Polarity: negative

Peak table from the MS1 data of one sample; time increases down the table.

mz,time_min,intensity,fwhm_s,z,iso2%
124.893,11.22,3.0e0,3,-,-
125.872,11.23,3.6e1,18,-,-
167.872,11.23,3.0e0,4,-,-
102.949,11.24,1.9e1,6,-,-
103.913,11.24,6.1e0,6,-,-
129.867,11.24,4.1e0,4,-,-
172.829,11.25,1.4e1,5,-,-
187.975,11.25,1.0e1,6,-,-
143.865,11.25,8.1e0,3,-,-
134.991,11.25,6.1e0,6,-,-
170.832,11.27,1.7e1,6,-,-
160.840,11.28,2.7e1,3,-,-
183.010,11.28,1.4e1,6,-,-
163.863,11.28,1.2e1,9,-,-
208.820,11.28,6.1e0,4,-,-
183.013,11.29,1.4e1,5,-,-
197.804,11.30,3.0e1,8,-,-
164.831,11.30,8.1e0,5,-,-
405.263,11.31,2.4e1,8,-,-
118.933,11.31,1.2e1,7,-,-
102.946,11.31,2.4e1,6,-,-
178.859,11.31,8.1e0,3,-,-
100.934,11.32,2.4e1,4,-,-
122.896,11.32,6.1e0,5,-,-
117.925,11.33,2.2e1,7,-,-
205.837,11.33,8.1e0,4,-,-
162.980,11.34,1.8e1,3,-,-
134.893,11.35,2.4e1,26,-,-
143.866,11.35,9.1e0,4,-,-
170.830,11.36,2.9e1,4,-,-
162.836,11.36,2.3e1,3,-,-
297.146,11.36,2.2e1,7,-,-
159.863,11.36,1.0e1,4,-,-
205.842,11.36,1.0e1,7,-,-
195.809,11.37,3.1e1,14,-,-
100.931,11.37,3.0e1,22,-,-
176.825,11.37,7.1e0,6,-,-
178.834,11.37,3.3e0,6,-,-
172.829,11.39,1.8e1,12,-,-
272.790,11.41,8.1e0,5,-,-
206.972,11.42,1.5e1,4,-,-
187.974,11.42,9.5e0,3,-,-
129.863,11.42,5.2e0,4,-,-
183.014,11.42,1.1e1,4,-,-
155.866,11.42,5.1e0,4,-,-
127.871,11.43,2.4e1,9,-,-
178.972,11.44,8.9e0,3,-,-
162.837,11.45,3.4e1,9,-,-
168.833,11.45,1.8e1,12,-,-
160.841,11.46,3.1e1,6,-,-
163.852,11.46,1.5e1,5,-,-
157.863,11.46,5.1e0,4,-,-
137.006,11.47,4.1e1,11,-,-
125.930,11.47,9.6e0,3,-,-
101.934,11.47,9.1e0,3,-,-
125.869,11.48,3.0e1,7,-,-
405.261,11.48,2.4e1,7,-,-
103.917,11.48,1.2e1,9,-,-
216.847,11.48,1.1e1,8,-,-
153.880,11.48,9.6e0,5,-,-
141.864,11.49,1.4e1,4,-,-
199.800,11.50,1.5e1,7,-,-
162.975,11.50,1.4e1,7,-,-
143.986,11.50,4.1e0,5,-,-
197.805,11.51,3.6e1,16,-,-
172.833,11.51,2.6e1,5,-,-
206.966,11.51,1.3e1,8,-,-
297.150,11.53,2.2e1,23,-,-
162.981,11.53,1.2e1,8,-,-
112.983,11.53,1.0e1,3,-,-
125.873,11.55,3.4e1,13,-,-
184.854,11.55,4.2e0,5,-,-
325.171,11.56,9.1e0,7,-,-
102.946,11.57,1.8e1,16,-,-
284.797,11.57,3.0e0,3,-,-
170.832,11.59,2.6e1,10,-,-
114.938,11.59,1.0e1,4,-,-
199.801,11.61,1.9e1,6,-,-
164.838,11.61,6.1e0,7,-,-
135.896,11.62,9.1e0,7,-,-
103.919,11.62,9.1e0,6,-,-
134.981,11.62,7.1e0,3,-,-
179.841,11.62,7.1e0,4,-,-
174.823,11.63,1.0e1,4,-,-
134.887,11.64,2.1e1,3,-,-
137.009,11.64,3.9e1,5,-,-
168.843,11.64,1.1e1,5,-,-
174.867,11.64,7.1e0,5,-,-
101.929,11.65,7.1e0,7,-,-
155.867,11.65,5.1e0,4,-,-
127.868,11.66,2.5e1,7,-,-
170.835,11.66,2.5e1,5,-,-
161.869,11.66,1.8e1,5,-,-
141.865,11.66,1.3e1,4,-,-
486.282,11.67,8.1e0,5,-,-
143.863,11.68,8.6e0,6,-,-
183.012,11.70,1.3e1,4,-,-
197.853,11.70,9.1e0,7,-,-
117.929,11.70,2.5e1,12,-,-
216.848,11.70,1.1e1,5,-,-
267.134,11.70,5.1e0,4,-,-
163.862,11.71,1.3e1,4,-,-
162.978,11.72,1.0e1,5,-,-
151.873,11.72,7.1e0,4,-,-
128.934,11.72,3.0e0,4,-,-
168.836,11.73,1.8e1,5,-,-
485.268,11.73,1.3e1,3,-,-
201.797,11.73,5.1e0,4,-,-
101.938,11.75,6.4e0,3,-,-
125.870,11.75,3.3e1,7,-,-
205.829,11.75,7.8e0,4,-,-
137.007,11.76,3.7e1,32,-,-
136.888,11.76,1.6e1,9,-,-
112.985,11.77,1.0e1,14,-,-
164.829,11.77,8.1e0,12,-,-
127.867,11.78,2.1e1,7,-,-
199.804,11.78,1.9e1,11,-,-
206.973,11.78,1.3e1,7,-,-
162.984,11.79,1.2e1,4,-,-
128.926,11.79,7.1e0,6,-,-
169.900,11.79,6.1e0,3,-,-
405.264,11.80,2.1e1,6,-,-
118.991,11.80,7.1e0,3,-,-
125.930,11.80,1.7e1,3,-,-
141.866,11.80,1.3e1,7,-,-
406.276,11.80,6.1e0,4,-,-
485.277,11.81,1.6e1,8,-,-
136.871,11.81,5.1e0,4,-,-
101.938,11.81,5.1e0,5,-,-
117.927,11.82,2.8e1,9,-,-
163.850,11.82,1.1e1,5,-,-
146.939,11.82,1.1e1,5,-,-
266.144,11.82,9.0e0,8,-,-
159.864,11.83,8.1e0,6,-,-
297.144,11.84,1.3e1,4,-,-
179.837,11.85,5.1e0,5,-,-
160.840,11.86,2.8e1,23,-,-
174.828,11.86,1.3e1,2,-,-
486.275,11.86,6.1e0,4,-,-
178.971,11.86,6.1e0,3,-,-
199.849,11.87,1.3e1,7,-,-
143.863,11.87,9.1e0,3,-,-
197.857,11.87,7.1e0,4,-,-
172.831,11.88,2.7e1,6,-,-
188.844,11.88,9.1e0,3,-,-
293.177,11.88,9.1e0,3,-,-
113.926,11.88,8.1e0,3,-,-
102.949,11.89,2.3e1,5,-,-
195.809,11.90,2.8e1,8,-,-
153.870,11.90,9.4e0,5,-,-
100.931,11.91,3.0e1,33,-,-
200.847,11.91,6.1e0,3,-,-
176.830,11.91,5.1e0,6,-,-
311.169,11.92,2.1e1,5,-,-
117.927,11.93,2.8e1,31,-,-
197.807,11.94,3.5e1,5,-,-
159.869,11.95,1.4e1,7,-,-
125.928,11.95,1.3e1,5,-,-
186.896,11.95,4.1e0,5,-,-
129.864,11.96,7.0e0,4,-,-
205.839,11.97,9.6e0,4,-,-
184.861,11.97,6.2e0,3,-,-
127.870,11.97,2.2e1,13,-,-
178.973,11.98,9.9e0,5,-,-
207.828,11.98,9.1e0,4,-,-
155.861,11.98,5.1e0,5,-,-
160.837,11.99,2.5e1,5,-,-
134.985,12.00,6.1e0,4,-,-
151.875,12.01,7.1e0,3,-,-
265.137,12.02,1.4e1,6,-,-
168.831,12.03,1.7e1,3,-,-
206.969,12.03,1.4e1,14,-,-
113.926,12.03,8.1e0,4,-,-
405.257,12.05,2.5e1,8,-,-
174.827,12.05,1.6e1,12,-,-
178.973,12.06,1.0e1,3,-,-
129.867,12.06,5.1e0,4,-,-
162.985,12.07,1.7e1,3,-,-
368.963,12.07,3.0e0,4,-,-
339.194,12.08,1.2e1,3,-,-
164.837,12.08,1.1e1,5,-,-
297.144,12.08,9.1e0,6,-,-
125.928,12.09,1.4e1,5,-,-
187.983,12.09,5.8e0,3,-,-
172.830,12.10,2.3e1,7,-,-
101.938,12.11,8.1e0,5,-,-
161.863,12.12,1.4e1,4,-,-
195.807,12.13,2.7e1,8,-,-
100.933,12.14,2.9e1,10,-,-
309.173,12.14,5.1e0,3,-,-
125.873,12.15,3.1e1,18,-,-
114.936,12.15,1.3e1,4,-,-
179.844,12.15,6.1e0,5,-,-
134.983,12.16,1.0e1,6,-,-
144.920,12.16,9.1e0,4,-,-
200.853,12.16,7.0e0,3,-,-
151.872,12.16,6.1e0,4,-,-
265.146,12.19,1.1e1,4,-,-
162.976,12.19,1.1e1,4,-,-
172.870,12.19,1.1e1,9,-,-
406.260,12.19,5.1e0,9,-,-
118.991,12.20,9.7e0,6,-,-
118.906,12.20,6.3e0,4,-,-
162.839,12.23,3.2e1,34,-,-
125.925,12.23,1.4e1,4,-,-
182.857,12.23,4.1e0,5,-,-
118.928,12.24,7.4e0,8,-,-
137.007,12.24,3.1e1,22,-,-
405.268,12.24,2.6e1,9,-,-
146.936,12.24,9.0e0,9,-,-
178.976,12.24,7.5e0,4,-,-
683.478,12.25,4.1e0,4,-,-
141.865,12.26,1.3e1,3,-,-
145.929,12.26,6.1e0,3,-,-
197.805,12.27,2.9e1,5,-,-
160.837,12.30,2.8e1,4,-,-
103.917,12.30,5.1e0,3,-,-
163.872,12.30,6.1e0,5,-,-
125.924,12.31,1.8e1,7,-,-
168.838,12.32,1.9e1,7,-,-
265.149,12.32,1.0e1,4,-,-
170.830,12.33,2.6e1,8,-,-
102.947,12.33,2.1e1,10,-,-
120.900,12.33,5.1e0,4,-,-
172.831,12.34,2.6e1,10,-,-
127.873,12.34,2.0e1,7,-,-
174.824,12.35,1.6e1,5,-,-
153.874,12.35,8.1e0,3,-,-
164.832,12.35,8.1e0,4,-,-
511.953,12.35,4.1e1,16,-,-
532.012,12.35,2.1e1,5,-,-
183.014,12.35,1.3e1,6,-,-
160.842,12.36,2.2e1,7,-,-
187.975,12.36,8.1e0,4,-,-
122.893,12.36,5.1e0,9,-,-
311.167,12.37,3.7e1,6,-,-
521.987,12.37,3.6e1,3,-,-
168.834,12.38,2.0e1,3,-,-
195.805,12.38,2.0e1,4,-,-
134.984,12.38,1.5e1,2,-,-
195.851,12.38,5.6e0,4,-,-
157.863,12.40,3.0e0,5,-,-
485.279,12.41,3.7e1,11,-,-
172.835,12.41,2.7e1,9,-,-
515.951,12.41,1.6e1,7,-,-
178.974,12.41,9.1e0,5,-,-
470.021,12.41,5.1e0,5,-,-
206.970,12.42,1.2e1,6,-,-
135.897,12.42,7.1e0,4,-,-
122.893,12.42,5.1e0,9,-,-
197.807,12.43,3.1e1,11,-,-
113.924,12.43,7.1e0,7,-,-
485.267,12.44,2.7e1,7,-,-
525.001,12.44,1.0e1,6,-,-
113.934,12.44,9.1e0,4,-,-
205.831,12.44,6.1e0,4,-,-
118.990,12.45,6.9e0,10,-,-
118.014,12.45,5.1e0,4,-,-
134.893,12.46,2.9e1,13,-,-
162.841,12.46,1.9e1,3,-,-
484.066,12.46,1.4e1,5,-,-
681.428,12.46,7.1e0,5,-,-
177.849,12.46,7.5e0,5,-,-
475.076,12.46,6.3e0,4,-,-
162.983,12.47,1.8e1,3,-,-
134.988,12.47,1.7e1,6,-,-
123.902,12.47,6.7e0,7,-,-
405.260,12.48,2.1e1,6,-,-
165.041,12.48,1.8e1,5,-,-
161.865,12.49,1.2e1,6,-,-
513.020,12.50,1.7e1,3,-,-
515.944,12.50,1.5e1,8,-,-
199.801,12.50,1.5e1,5,-,-
149.006,12.50,1.2e1,5,-,-
144.926,12.50,1.1e1,4,-,-
539.978,12.50,3.0e0,4,-,-
503.058,12.51,3.2e1,7,-,-
173.868,12.51,7.8e0,15,-,-
146.936,12.52,9.1e0,4,-,-
209.828,12.52,6.1e0,5,-,-
117.925,12.53,2.3e1,14,-,-
325.174,12.53,9.1e0,5,-,-
165.852,12.53,4.7e0,4,-,-
100.931,12.54,3.8e1,17,-,-
149.012,12.54,1.3e1,5,-,-
172.829,12.55,2.7e1,6,-,-
485.056,12.55,1.1e1,6,-,-
170.833,12.56,3.7e1,50,-,-
486.291,12.56,1.4e1,7,-,-
553.044,12.56,3.0e0,4,-,-
168.836,12.57,3.0e1,13,-,-
112.982,12.57,1.2e1,10,-,-
118.906,12.57,5.1e0,5,-,-
199.852,12.57,1.4e1,7,-,-
339.192,12.57,8.1e0,3,-,-
207.837,12.57,8.0e0,3,-,-
125.874,12.58,1.9e1,11,-,-
208.819,12.58,8.1e0,5,-,-
201.800,12.58,6.1e0,7,-,-
160.839,12.59,2.9e1,15,-,-
199.808,12.59,1.6e1,7,-,-
135.902,12.59,7.1e0,4,-,-
406.241,12.59,3.6e0,3,-,-
475.057,12.60,8.1e0,4,-,-
177.842,12.60,5.1e0,4,-,-
178.972,12.61,1.1e1,11,-,-
120.893,12.61,7.1e0,8,-,-
129.935,12.61,3.0e0,4,-,-
513.949,12.62,3.6e1,5,-,-
117.929,12.62,2.1e1,3,-,-
165.038,12.62,1.7e1,8,-,-
162.838,12.63,2.9e1,16,-,-
134.896,12.63,2.7e1,7,-,-
309.169,12.64,1.5e1,5,-,-
136.891,12.64,1.4e1,7,-,-
137.008,12.65,3.1e1,6,-,-
145.930,12.65,6.1e0,4,-,-
713.203,12.65,5.1e0,3,-,-
195.808,12.67,2.3e1,17,-,-
114.936,12.67,1.5e1,4,-,-
141.868,12.67,6.1e0,5,-,-
122.897,12.67,4.1e0,7,-,-
172.832,12.68,2.9e1,4,-,-
170.830,12.68,2.7e1,3,-,-
162.974,12.68,1.2e1,4,-,-
125.925,12.68,1.3e1,3,-,-
161.859,12.68,1.1e1,4,-,-
405.260,12.70,2.8e1,3,-,-
521.979,12.70,2.3e1,6,-,-
484.070,12.70,1.8e1,3,-,-
118.929,12.71,1.0e1,6,-,-
197.852,12.71,6.1e0,6,-,-
135.892,12.71,5.1e0,3,-,-
145.925,12.71,4.1e0,4,-,-
183.012,12.72,1.0e1,3,-,-
122.897,12.73,4.1e0,7,-,-
503.054,12.74,3.2e1,6,-,-
134.889,12.74,2.6e1,9,-,-
514.972,12.74,2.0e1,2,-,-
180.869,12.74,6.1e0,7,-,-
184.855,12.74,6.1e0,4,-,-
199.848,12.75,2.0e1,6,-,-
174.872,12.75,5.5e0,4,-,-
833.488,12.75,4.6e0,2,-,-
125.871,12.78,1.8e1,6,-,-
114.933,12.78,1.4e1,6,-,-
241.796,12.78,5.1e0,4,-,-
134.863,12.78,5.0e0,5,-,-
172.829,12.79,2.7e1,5,-,-
102.948,12.79,1.7e1,5,-,-
170.831,12.79,3.6e1,12,-,-
153.868,12.79,1.1e1,2,-,-
353.189,12.79,6.1e0,2,-,-
168.837,12.81,2.6e1,14,-,-
117.926,12.83,2.4e1,13,-,-
125.926,12.83,1.5e1,9,-,-
127.865,12.84,1.4e1,4,-,-
309.167,12.85,2.6e1,5,-,-
164.834,12.85,1.1e1,5,-,-
129.932,12.85,4.1e0,5,-,-
125.930,12.85,1.1e1,7,-,-
681.430,12.85,9.1e0,3,-,-
134.985,12.85,8.1e0,10,-,-
183.012,12.86,1.4e1,5,-,-
103.921,12.86,7.1e0,5,-,-
405.265,12.87,2.2e1,6,-,-
174.867,12.88,8.1e0,6,-,-
143.862,12.88,6.1e0,4,-,-
144.920,12.89,9.1e0,6,-,-
137.008,12.90,2.5e1,3,-,-
118.922,12.90,1.2e1,5,-,-
151.869,12.90,6.1e0,3,-,-
179.837,12.90,5.1e0,3,-,-
159.874,12.92,8.1e0,7,-,-
134.893,12.93,2.9e1,20,-,-
162.976,12.93,9.3e0,4,-,-
486.287,12.94,2.4e1,8,-,-
117.929,12.94,2.3e1,6,-,-
125.870,12.94,1.7e1,8,-,-
145.936,12.94,5.1e0,3,-,-
168.839,12.95,2.4e1,7,-,-
174.827,12.95,1.5e1,3,-,-
199.800,12.95,1.3e1,5,-,-
406.252,12.95,9.1e0,5,-,-
180.857,12.95,9.1e0,6,-,-
128.925,12.96,7.1e0,4,-,-
197.805,12.97,2.5e1,7,-,-
127.866,12.97,1.1e1,5,-,-
114.934,12.98,1.2e1,6,-,-
713.183,12.98,6.0e0,4,-,-
279.169,12.99,6.1e0,4,-,-
138.868,12.99,6.1e0,6,-,-
134.890,13.00,3.4e1,9,-,-
195.809,13.00,2.0e1,8,-,-
169.870,13.00,4.1e0,6,-,-
486.279,13.01,1.9e1,6,1,-
150.908,13.01,3.0e0,3,-,-
118.901,13.01,6.9e0,3,-,-
349.244,13.02,4.4e0,4,-,-
172.831,13.03,3.4e1,12,-,-
